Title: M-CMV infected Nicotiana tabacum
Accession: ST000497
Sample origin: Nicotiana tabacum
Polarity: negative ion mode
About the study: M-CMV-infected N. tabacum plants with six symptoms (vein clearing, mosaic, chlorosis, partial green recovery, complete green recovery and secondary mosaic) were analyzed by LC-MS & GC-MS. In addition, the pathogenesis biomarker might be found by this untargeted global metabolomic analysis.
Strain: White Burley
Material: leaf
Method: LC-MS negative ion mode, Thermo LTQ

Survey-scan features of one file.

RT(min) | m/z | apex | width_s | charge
0.13 | 281.3 | 1.2e3 | 2 | -
0.30 | 96.2 | 8.9e2 | 7 | -
0.40 | 86.4 | 9.1e2 | 11 | -
0.47 | 222.3 | 6.6e2 | 4 | -
0.53 | 144.2 | 6.9e2 | 6 | -
0.56 | 205.0 | 4.3e3 | 2 | 1
0.56 | 95.1 | 4.1e3 | 8 | 1
0.56 | 638.3 | 3.6e3 | 2 | 1
0.56 | 219.0 | 3.1e3 | 2 | -
0.56 | 405.1 | 1.3e3 | 2 | -
0.56 | 246.1 | 7.3e2 | 2 | -
0.57 | 409.0 | 2.3e3 | 2 | -
0.57 | 427.2 | 2.0e3 | 2 | 1
0.59 | 393.0 | 5.0e3 | 3 | 1
0.59 | 454.8 | 3.8e3 | 4 | -
0.59 | 177.0 | 1.7e3 | 2 | -
0.59 | 88.3 | 3.3e3 | 4 | -
0.59 | 110.3 | 9.9e2 | 3 | -
0.59 | 236.2 | 6.1e2 | 2 | -
0.60 | 300.1 | 3.1e3 | 2 | -
0.60 | 123.3 | 2.9e3 | 2 | -
0.60 | 718.4 | 9.9e2 | 1 | -
0.60 | 620.3 | 7.7e2 | 2 | -
0.61 | 130.3 | 2.1e3 | 2 | -
0.62 | 301.0 | 5.3e3 | 3 | -
0.62 | 302.2 | 5.2e3 | 7 | -
0.62 | 412.9 | 4.7e3 | 2 | -
0.62 | 350.1 | 4.5e3 | 3 | -
0.62 | 387.0 | 4.2e3 | 7 | -
0.62 | 308.1 | 3.7e3 | 6 | -
0.62 | 142.0 | 3.6e3 | 2 | -
0.62 | 188.1 | 2.6e3 | 3 | -
0.62 | 340.0 | 4.9e3 | 4 | -
0.62 | 353.0 | 4.6e3 | 3 | -
0.62 | 345.0 | 4.5e3 | 2 | -
0.62 | 153.0 | 4.2e3 | 2 | -
0.62 | 151.0 | 4.1e3 | 2 | -
0.62 | 204.0 | 4.1e3 | 4 | -
0.62 | 155.0 | 3.6e3 | 2 | -
0.62 | 458.7 | 3.5e3 | 2 | -
0.62 | 364.1 | 3.0e3 | 3 | -
0.62 | 583.1 | 2.7e3 | 1 | -
0.62 | 667.3 | 2.6e3 | 6 | -
0.62 | 520.1 | 2.6e3 | 6 | -
0.62 | 420.1 | 2.5e3 | 8 | -
0.62 | 444.0 | 2.2e3 | 5 | -
0.63 | 251.0 | 5.4e3 | 4 | -
0.63 | 460.7 | 4.0e3 | 3 | -
0.63 | 535.3 | 3.8e3 | 5 | -
0.63 | 473.0 | 3.8e3 | 4 | 1
0.63 | 592.8 | 3.7e3 | 4 | -
0.63 | 566.9 | 3.7e3 | 6 | -
0.63 | 516.9 | 3.6e3 | 3 | -
0.63 | 127.1 | 3.3e3 | 2 | -
0.63 | 241.0 | 3.2e3 | 3 | -
0.63 | 434.8 | 3.0e3 | 3 | -
0.63 | 485.0 | 2.9e3 | 5 | -
0.63 | 524.9 | 2.6e3 | 6 | -
0.63 | 730.0 | 2.5e3 | 6 | -
0.63 | 495.9 | 2.4e3 | 3 | -
0.63 | 282.1 | 2.2e3 | 6 | -
0.63 | 676.0 | 2.2e3 | 3 | -
0.63 | 521.9 | 1.9e3 | 4 | -
0.63 | 484.0 | 1.7e3 | 3 | -
0.64 | 252.2 | 5.0e3 | 3 | -
0.64 | 747.9 | 4.7e3 | 4 | -
0.64 | 572.8 | 4.5e3 | 1 | -
0.64 | 323.0 | 4.0e3 | 5 | -
0.64 | 432.9 | 4.0e3 | 5 | -
0.64 | 391.0 | 4.0e3 | 7 | -
0.64 | 634.9 | 3.8e3 | 4 | -
0.64 | 732.2 | 3.7e3 | 2 | -
0.64 | 813.7 | 3.4e3 | 3 | -
0.64 | 776.8 | 3.4e3 | 4 | -
0.64 | 531.8 | 3.2e3 | 2 | -
0.64 | 256.9 | 3.2e3 | 5 | -
0.64 | 828.7 | 3.2e3 | 2 | -
0.64 | 647.9 | 3.2e3 | 4 | -
0.64 | 528.8 | 3.2e3 | 3 | -
0.64 | 494.9 | 3.1e3 | 3 | -
0.64 | 686.7 | 3.1e3 | 4 | -
0.64 | 313.0 | 3.1e3 | 5 | -
0.64 | 518.9 | 3.1e3 | 4 | -
0.64 | 578.6 | 3.0e3 | 2 | -
0.64 | 560.9 | 3.0e3 | 5 | -
0.64 | 600.6 | 3.0e3 | 2 | -
0.64 | 522.9 | 3.0e3 | 5 | -
0.64 | 714.8 | 3.0e3 | 2 | -
0.64 | 481.0 | 3.0e3 | 3 | -
0.64 | 719.7 | 2.9e3 | 3 | -
0.64 | 512.9 | 2.9e3 | 5 | -
0.64 | 546.9 | 2.8e3 | 3 | -
0.64 | 838.5 | 2.8e3 | 4 | -
0.64 | 773.5 | 2.8e3 | 3 | 1
0.64 | 825.6 | 2.8e3 | 2 | -
0.64 | 780.7 | 2.8e3 | 4 | 1
0.64 | 559.8 | 2.8e3 | 7 | -
0.64 | 482.9 | 2.7e3 | 3 | -
0.64 | 743.8 | 2.7e3 | 2 | -
0.64 | 959.8 | 2.7e3 | 3 | -
0.64 | 294.0 | 2.7e3 | 2 | -
0.64 | 540.8 | 2.7e3 | 2 | -
0.64 | 952.1 | 2.7e3 | 3 | -
0.64 | 692.1 | 2.6e3 | 5 | -
0.64 | 586.9 | 2.6e3 | 3 | -
0.64 | 562.6 | 2.6e3 | 3 | -
0.64 | 510.0 | 2.6e3 | 5 | -
0.64 | 796.3 | 2.6e3 | 5 | -
0.64 | 457.0 | 2.4e3 | 7 | -
0.64 | 392.0 | 2.4e3 | 9 | -
0.64 | 414.8 | 2.4e3 | 7 | -
0.64 | 809.0 | 2.4e3 | 5 | -
0.64 | 435.9 | 2.3e3 | 3 | -
0.64 | 464.1 | 2.3e3 | 8 | -
0.64 | 823.7 | 2.2e3 | 3 | -
0.64 | 416.0 | 2.2e3 | 2 | -
0.64 | 684.7 | 2.2e3 | 7 | -
0.64 | 539.1 | 2.0e3 | 6 | -
0.64 | 430.9 | 1.9e3 | 6 | -
0.64 | 496.9 | 1.9e3 | 3 | -
0.64 | 659.9 | 1.9e3 | 6 | -
0.64 | 683.1 | 1.9e3 | 4 | -
0.64 | 654.9 | 1.9e3 | 6 | -
0.64 | 430.0 | 1.7e3 | 3 | -
0.64 | 631.9 | 1.7e3 | 2 | -
0.64 | 436.8 | 5.2e3 | 4 | -
0.64 | 374.8 | 5.1e3 | 2 | -
0.64 | 338.9 | 4.6e3 | 3 | -
0.64 | 421.0 | 4.3e3 | 4 | -
0.64 | 802.8 | 4.2e3 | 4 | 1
0.64 | 208.2 | 4.2e3 | 3 | -
0.64 | 334.2 | 4.2e3 | 5 | -
0.64 | 372.8 | 4.1e3 | 2 | -
0.64 | 346.9 | 4.0e3 | 5 | -
0.64 | 446.9 | 3.7e3 | 3 | -
0.64 | 778.9 | 3.7e3 | 4 | -
0.64 | 722.7 | 3.6e3 | 2 | -
0.64 | 438.9 | 3.6e3 | 4 | -
0.64 | 437.9 | 3.5e3 | 3 | -
0.64 | 685.6 | 3.5e3 | 4 | -
0.64 | 692.8 | 3.4e3 | 4 | -
0.64 | 422.9 | 3.4e3 | 5 | -
0.64 | 548.9 | 3.3e3 | 4 | -
0.64 | 514.7 | 3.3e3 | 4 | -
0.64 | 779.8 | 3.3e3 | 4 | -
0.64 | 788.1 | 3.3e3 | 5 | -
0.64 | 618.7 | 3.2e3 | 5 | -
0.64 | 507.0 | 3.0e3 | 6 | -
0.64 | 619.9 | 3.0e3 | 5 | -
0.64 | 273.0 | 3.0e3 | 4 | -
0.64 | 646.6 | 3.0e3 | 3 | -
0.64 | 677.9 | 3.0e3 | 3 | -
0.64 | 700.8 | 2.9e3 | 3 | -
0.64 | 793.0 | 2.9e3 | 3 | -
0.64 | 448.0 | 2.9e3 | 3 | -
0.64 | 821.5 | 2.9e3 | 5 | -
0.64 | 570.8 | 2.8e3 | 3 | -
0.64 | 806.8 | 2.7e3 | 5 | -
0.64 | 449.9 | 2.7e3 | 6 | -
0.64 | 476.9 | 2.7e3 | 6 | -
0.64 | 716.7 | 2.6e3 | 3 | -
0.64 | 770.7 | 2.5e3 | 2 | -
0.64 | 751.8 | 2.5e3 | 3 | -
0.64 | 698.8 | 2.4e3 | 4 | -
0.64 | 620.9 | 2.4e3 | 4 | -
0.64 | 639.7 | 2.4e3 | 10 | -
0.64 | 640.9 | 2.4e3 | 3 | -
0.64 | 465.9 | 2.3e3 | 3 | -
0.64 | 610.8 | 2.3e3 | 6 | -
0.64 | 472.0 | 2.2e3 | 4 | -
0.64 | 602.0 | 2.2e3 | 7 | -
0.64 | 883.6 | 2.1e3 | 5 | -
0.64 | 688.7 | 2.1e3 | 6 | -
0.64 | 885.5 | 2.1e3 | 4 | -
0.64 | 673.8 | 2.0e3 | 4 | -
0.64 | 638.9 | 1.9e3 | 3 | -
0.64 | 358.0 | 1.8e3 | 4 | -
0.65 | 298.9 | 4.6e3 | 2 | -
0.65 | 742.4 | 3.7e3 | 4 | -
0.65 | 745.4 | 3.0e3 | 4 | -
0.65 | 554.8 | 2.9e3 | 4 | -
0.65 | 577.9 | 2.9e3 | 5 | -
0.65 | 804.9 | 2.9e3 | 4 | -
0.65 | 538.1 | 2.8e3 | 3 | -
0.65 | 300.1 | 2.8e3 | 6 | -
0.65 | 755.0 | 2.7e3 | 4 | -
0.65 | 726.0 | 2.7e3 | 5 | 1
0.65 | 741.2 | 2.6e3 | 5 | -
0.65 | 914.6 | 2.6e3 | 3 | -
0.65 | 376.9 | 2.6e3 | 3 | -
0.65 | 617.8 | 2.5e3 | 4 | -
0.65 | 889.8 | 2.5e3 | 4 | -
0.65 | 616.4 | 2.5e3 | 6 | -
0.65 | 444.9 | 2.3e3 | 3 | -
0.65 | 477.8 | 2.3e3 | 3 | -
0.65 | 942.6 | 2.2e3 | 4 | -
0.65 | 704.6 | 2.2e3 | 7 | -
0.65 | 739.8 | 1.9e3 | 6 | -
0.65 | 432.0 | 1.9e3 | 4 | -
0.65 | 840.6 | 1.8e3 | 2 | -
0.65 | 727.9 | 1.7e3 | 3 | -
0.66 | 398.1 | 4.8e3 | 6 | -
0.66 | 837.3 | 3.7e3 | 3 | 1
0.66 | 280.0 | 3.6e3 | 4 | -
0.66 | 879.8 | 3.0e3 | 3 | -
0.66 | 978.6 | 2.8e3 | 4 | -
0.66 | 152.2 | 2.7e3 | 7 | -
0.66 | 855.6 | 2.6e3 | 3 | -
0.66 | 861.8 | 2.6e3 | 3 | -
0.66 | 905.7 | 2.5e3 | 2 | -
0.66 | 712.0 | 2.4e3 | 5 | -
0.66 | 585.6 | 2.4e3 | 3 | -
0.66 | 407.1 | 2.1e3 | 5 | -
0.66 | 488.0 | 2.1e3 | 5 | -
0.66 | 954.8 | 2.0e3 | 4 | -
0.66 | 470.0 | 2.0e3 | 6 | -
0.66 | 871.9 | 1.9e3 | 4 | -
0.66 | 963.2 | 1.5e3 | 3 | -
0.67 | 627.9 | 4.5e3 | 5 | 1
0.67 | 281.0 | 4.5e3 | 4 | -
0.67 | 330.1 | 3.7e3 | 2 | -
0.67 | 441.0 | 3.7e3 | 5 | -
0.67 | 835.9 | 3.5e3 | 4 | -
0.67 | 386.1 | 3.4e3 | 2 | -
0.67 | 510.9 | 3.4e3 | 5 | -
0.67 | 408.0 | 3.4e3 | 5 | -
0.67 | 288.2 | 3.2e3 | 4 | -
0.67 | 635.9 | 3.2e3 | 4 | -
0.67 | 532.9 | 3.0e3 | 6 | -
0.67 | 772.2 | 2.8e3 | 3 | -
0.67 | 691.0 | 2.8e3 | 5 | -
0.67 | 988.5 | 2.8e3 | 3 | -
0.67 | 346.1 | 2.8e3 | 6 | -
0.67 | 604.1 | 2.6e3 | 5 | -
0.67 | 634.1 | 2.6e3 | 6 | -
0.67 | 597.9 | 2.5e3 | 6 | -
0.67 | 904.8 | 2.5e3 | 3 | -
0.67 | 777.9 | 2.4e3 | 3 | -
0.67 | 607.9 | 2.3e3 | 8 | -
0.67 | 479.0 | 2.2e3 | 8 | -
0.67 | 649.8 | 2.1e3 | 3 | -
0.67 | 794.9 | 1.5e3 | 5 | -
0.67 | 409.1 | 4.9e3 | 2 | -
0.67 | 270.1 | 4.9e3 | 3 | -
0.67 | 107.1 | 4.7e3 | 4 | -
0.67 | 331.0 | 4.7e3 | 5 | -
0.67 | 549.9 | 4.5e3 | 6 | -
0.67 | 526.8 | 4.4e3 | 4 | -
0.67 | 335.2 | 4.3e3 | 2 | -
0.67 | 442.0 | 4.1e3 | 2 | -
0.67 | 116.2 | 4.1e3 | 4 | -
0.67 | 622.0 | 4.0e3 | 5 | 1
0.67 | 830.8 | 3.8e3 | 3 | -
0.67 | 545.0 | 3.6e3 | 5 | -
0.67 | 521.0 | 3.5e3 | 6 | -
0.67 | 344.1 | 3.5e3 | 3 | -
0.67 | 550.9 | 3.5e3 | 5 | -
0.67 | 766.5 | 3.4e3 | 3 | -
0.67 | 651.1 | 3.2e3 | 2 | 1
0.67 | 503.8 | 3.0e3 | 4 | -
0.67 | 542.0 | 3.0e3 | 6 | -
0.67 | 356.1 | 2.9e3 | 5 | -
0.67 | 434.1 | 2.8e3 | 6 | -
0.67 | 588.0 | 2.8e3 | 2 | -
0.67 | 916.6 | 2.6e3 | 4 | -
0.67 | 443.0 | 2.4e3 | 5 | -
0.67 | 350.3 | 2.1e3 | 3 | -
0.67 | 574.1 | 2.1e3 | 7 | -
0.67 | 601.0 | 2.0e3 | 2 | -
0.68 | 425.9 | 4.8e3 | 4 | -
0.68 | 401.8 | 4.3e3 | 4 | -
0.68 | 534.0 | 4.2e3 | 6 | -
0.68 | 395.0 | 4.2e3 | 6 | -
0.68 | 174.2 | 4.0e3 | 4 | -
0.68 | 394.2 | 3.8e3 | 2 | -
0.68 | 425.1 | 3.8e3 | 5 | -
0.68 | 615.0 | 3.8e3 | 2 | -
0.68 | 613.1 | 3.7e3 | 3 | -
0.68 | 426.9 | 3.7e3 | 5 | -
0.68 | 566.0 | 3.6e3 | 5 | -
0.68 | 396.1 | 3.6e3 | 3 | -
0.68 | 581.0 | 3.5e3 | 6 | -
0.68 | 590.9 | 3.4e3 | 4 | -
0.68 | 542.8 | 3.2e3 | 3 | -
0.68 | 528.1 | 3.0e3 | 2 | -
0.68 | 508.1 | 2.9e3 | 5 | -
0.68 | 776.1 | 2.9e3 | 4 | -
0.68 | 590.2 | 2.8e3 | 6 | -
0.68 | 565.0 | 2.7e3 | 6 | -
0.68 | 612.0 | 2.7e3 | 1 | -
0.68 | 572.3 | 2.7e3 | 4 | -
0.68 | 568.1 | 2.7e3 | 5 | -
0.68 | 568.9 | 2.6e3 | 6 | -
0.68 | 844.7 | 2.6e3 | 3 | -
0.68 | 797.1 | 2.6e3 | 6 | -
0.68 | 717.9 | 2.6e3 | 4 | -
0.68 | 643.2 | 2.6e3 | 3 | 1
0.68 | 240.3 | 2.5e3 | 3 | -
0.68 | 688.1 | 2.4e3 | 2 | -
0.68 | 495.1 | 2.4e3 | 7 | -
0.68 | 864.4 | 2.3e3 | 3 | -
0.68 | 699.8 | 2.2e3 | 4 | -
0.68 | 627.0 | 2.2e3 | 3 | -
0.68 | 748.9 | 1.9e3 | 7 | -
0.68 | 653.1 | 1.3e3 | 4 | -
0.69 | 435.1 | 3.8e3 | 3 | -
0.69 | 544.0 | 3.6e3 | 6 | -
0.69 | 389.0 | 3.0e3 | 7 | -
0.69 | 106.2 | 2.8e3 | 3 | -
0.69 | 523.3 | 2.3e3 | 4 | -
0.69 | 537.1 | 2.2e3 | 7 | -
0.69 | 400.1 | 2.2e3 | 4 | -
0.69 | 529.1 | 2.1e3 | 3 | -
0.69 | 264.1 | 1.9e3 | 4 | -
0.69 | 502.0 | 1.8e3 | 6 | -
0.69 | 629.3 | 1.4e3 | 4 | -
0.69 | 419.0 | 5.3e3 | 4 | -
0.69 | 314.4 | 4.2e3 | 3 | -
0.69 | 598.9 | 3.3e3 | 5 | 1
0.69 | 428.0 | 3.1e3 | 3 | -
0.69 | 228.1 | 2.3e3 | 4 | -
0.69 | 266.0 | 1.9e3 | 3 | -
0.69 | 530.1 | 1.9e3 | 5 | -
0.69 | 498.1 | 1.8e3 | 5 | -
0.69 | 665.0 | 1.7e3 | 3 | -
0.69 | 501.0 | 1.5e3 | 6 | -
0.70 | 321.0 | 5.6e3 | 4 | -
0.70 | 207.1 | 4.3e3 | 4 | -
0.70 | 382.1 | 4.0e3 | 7 | -
0.70 | 584.1 | 3.3e3 | 3 | -
0.70 | 484.0 | 3.2e3 | 2 | -
0.70 | 278.2 | 3.0e3 | 7 | -
0.70 | 606.2 | 3.0e3 | 4 | 1
0.70 | 399.0 | 2.6e3 | 3 | -
0.70 | 139.1 | 1.9e3 | 9 | -
0.70 | 429.0 | 1.8e3 | 4 | -
0.70 | 764.0 | 1.2e3 | 6 | -
0.70 | 310.0 | 1.1e3 | 5 | -
0.71 | 177.1 | 4.7e3 | 8 | -
0.71 | 120.0 | 3.3e3 | 21 | -
0.71 | 482.0 | 3.1e3 | 3 | -
0.71 | 582.0 | 2.4e3 | 7 | -
0.71 | 138.1 | 2.1e3 | 8 | -
0.71 | 466.2 | 2.0e3 | 4 | -
0.71 | 274.3 | 1.9e3 | 4 | -
0.71 | 646.1 | 1.5e3 | 6 | -
0.71 | 506.1 | 1.4e3 | 4 | -
0.71 | 486.1 | 1.2e3 | 7 | -
0.71 | 655.9 | 9.7e2 | 3 | -
0.72 | 593.2 | 2.3e3 | 4 | -
0.72 | 605.2 | 2.2e3 | 5 | -
0.72 | 496.0 | 2.1e3 | 3 | -
0.72 | 676.1 | 1.5e3 | 3 | -
0.72 | 762.3 | 1.5e3 | 4 | 1
0.72 | 206.2 | 1.5e3 | 2 | -
0.72 | 555.9 | 1.3e3 | 2 | -
0.72 | 647.1 | 1.3e3 | 6 | -
0.72 | 624.6 | 1.2e3 | 2 | -
0.72 | 569.3 | 1.1e3 | 7 | -
0.73 | 201.0 | 5.5e3 | 9 | -
0.73 | 154.1 | 5.4e3 | 3 | -
0.73 | 153.1 | 2.0e3 | 7 | -
0.73 | 127.1 | 1.8e3 | 7 | -
0.73 | 556.8 | 1.1e3 | 5 | -
0.73 | 480.2 | 1.1e3 | 6 | -
0.73 | 414.0 | 9.6e2 | 6 | -
0.73 | 768.1 | 6.9e2 | 4 | -
0.73 | 354.1 | 5.0e3 | 3 | -
0.73 | 256.3 | 2.8e3 | 7 | -
0.73 | 353.2 | 2.3e3 | 3 | -
0.73 | 503.3 | 2.2e3 | 6 | 1
0.73 | 526.0 | 1.5e3 | 3 | -
0.73 | 529.4 | 1.5e3 | 9 | -
0.73 | 258.1 | 1.5e3 | 4 | -
0.73 | 610.2 | 1.5e3 | 3 | -
0.73 | 573.3 | 1.4e3 | 3 | -
0.73 | 352.1 | 1.4e3 | 4 | -
0.73 | 516.1 | 1.3e3 | 4 | -
0.73 | 563.8 | 1.3e3 | 4 | -
0.73 | 611.3 | 1.1e3 | 3 | -
0.73 | 555.1 | 1.1e3 | 4 | -
0.73 | 465.0 | 1.1e3 | 9 | -
0.73 | 505.4 | 7.6e2 | 3 | -
0.74 | 290.2 | 2.9e3 | 3 | -
0.74 | 190.2 | 2.4e3 | 7 | -
0.74 | 198.1 | 1.6e3 | 5 | -
0.74 | 194.0 | 1.6e3 | 5 | -
0.74 | 595.1 | 1.6e3 | 4 | -
0.74 | 592.2 | 1.3e3 | 4 | -
0.74 | 664.1 | 1.1e3 | 7 | -
0.74 | 706.1 | 1.1e3 | 4 | -
0.75 | 552.2 | 5.3e3 | 2 | -
0.75 | 499.1 | 2.6e3 | 4 | -
0.75 | 297.0 | 1.9e3 | 5 | -
0.75 | 214.2 | 1.7e3 | 5 | -
0.75 | 633.1 | 1.5e3 | 6 | -
0.75 | 572.7 | 1.2e3 | 2 | -
0.75 | 699.3 | 1.0e3 | 4 | -
0.75 | 668.0 | 9.8e2 | 5 | -
0.75 | 639.0 | 9.8e2 | 5 | -
